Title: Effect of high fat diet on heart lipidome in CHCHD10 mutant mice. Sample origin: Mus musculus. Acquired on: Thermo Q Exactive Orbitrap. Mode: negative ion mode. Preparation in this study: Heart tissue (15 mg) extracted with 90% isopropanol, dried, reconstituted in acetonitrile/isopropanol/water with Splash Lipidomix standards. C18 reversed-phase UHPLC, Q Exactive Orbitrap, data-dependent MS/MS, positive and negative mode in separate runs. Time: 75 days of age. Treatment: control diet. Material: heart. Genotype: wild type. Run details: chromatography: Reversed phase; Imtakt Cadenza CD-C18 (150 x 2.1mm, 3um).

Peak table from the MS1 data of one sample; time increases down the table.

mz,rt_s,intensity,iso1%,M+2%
834.5324,371,1.0e5,-,-
523.3045,371,9.9e4,-,-
1202.5660,371,9.0e4,-,-
625.3101,372,3.5e5,-,-
685.2532,372,2.7e5,67,-
738.2768,372,1.8e5,-,-
671.2920,372,1.2e5,-,-
1187.6117,372,8.8e4,-,-
754.2482,372,8.8e4,-,-
692.2798,373,2.0e5,-,-
693.2937,373,1.1e5,-,-
654.3114,373,9.9e4,-,-
666.2767,373,9.2e4,-,-
650.9488,373,7.2e4,-,-
728.2768,373,6.9e4,-,-
294.1789,373,6.3e4,-,-
269.2121,375,3.3e5,25,-
599.2950,375,9.6e4,-,-
422.2677,375,5.1e4,-,-
325.2746,375,5.0e4,-,-
1136.7097,376,3.4e5,60,-
1204.6959,376,1.1e5,-,-
1153.6967,376,1.1e5,-,-
1086.7137,376,9.5e4,-,-
1152.6894,376,5.8e4,-,-
563.3616,377,4.6e5,36,33
1101.7822,377,4.4e5,80,23
631.3493,377,1.4e5,37,-
777.3525,377,9.5e4,-,-
726.3526,377,6.0e4,-,-
592.3622,378,5.5e5,23,-
625.3618,378,3.2e5,27,-
709.3652,378,3.1e5,41,-
1013.7288,378,2.0e5,-,-
658.3697,378,2.0e5,36,-
1169.7690,378,1.9e5,78,-
657.3521,378,1.8e5,-,-
703.3502,378,1.7e5,37,-
463.2834,378,1.5e5,-,-
1111.7271,378,1.4e5,-,-
437.2671,378,1.1e5,-,-
640.3709,378,1.1e5,-,-
1118.7706,378,9.4e4,-,-
512.3622,378,8.9e4,-,-
721.3214,378,7.3e4,-,-
1179.7139,378,7.1e4,-,-
718.3173,378,6.6e4,-,-
1100.7755,378,6.5e4,-,-
639.3453,378,6.2e4,-,-
589.3743,378,5.8e4,-,-
1237.7567,378,5.8e4,-,-
723.3177,378,5.3e4,-,-
573.7523,378,4.8e4,-,-
556.3183,379,3.5e5,-,-
1087.6934,379,2.9e5,70,-
484.3314,379,2.8e5,-,-
1162.7251,379,2.3e5,53,33
1006.6854,379,1.7e5,78,-
497.2881,379,1.2e5,-,-
771.3352,379,9.5e4,-,-
693.3482,379,9.5e4,-,-
725.3396,379,8.2e4,-,-
1230.7136,379,7.6e4,-,-
571.3775,379,7.6e4,-,-
594.3069,379,7.2e4,-,-
288.2918,379,6.1e4,-,-
617.4157,379,5.8e4,-,-
695.9955,379,4.9e4,-,-
618.3181,380,2.2e5,-,-
696.3037,380,2.0e5,28,-
650.3074,380,1.6e5,-,-
548.3017,380,1.6e5,31,-
519.2663,380,1.2e5,-,-
558.3148,380,1.1e5,-,-
719.3150,380,1.0e5,-,-
1155.6826,380,1.0e5,-,-
1065.6464,380,7.4e4,-,-
764.2920,380,7.4e4,-,-
483.2897,380,6.4e4,-,-
1084.7086,380,5.4e4,-,-
529.2950,380,5.4e4,-,-
980.6706,381,5.3e5,44,15
973.6267,381,5.1e5,57,19
702.3210,381,2.6e5,33,-
651.3254,381,1.6e5,-,-
686.3047,381,8.1e4,-,-
714.2768,381,7.6e4,-,-
600.3240,381,6.7e4,-,-
712.2762,381,6.4e4,-,-
604.2273,381,6.4e4,-,-
597.2829,381,6.3e4,-,-
928.0887,381,5.6e4,-,-
271.0546,381,5.4e4,-,-
947.6113,383,2.1e5,60,-
1041.6145,383,1.5e5,51,-
1048.6577,383,9.9e4,87,-
770.3084,383,8.4e4,-,-
1109.6013,383,6.1e4,-,-
713.3523,383,5.6e4,-,-
597.2020,383,5.2e4,-,-
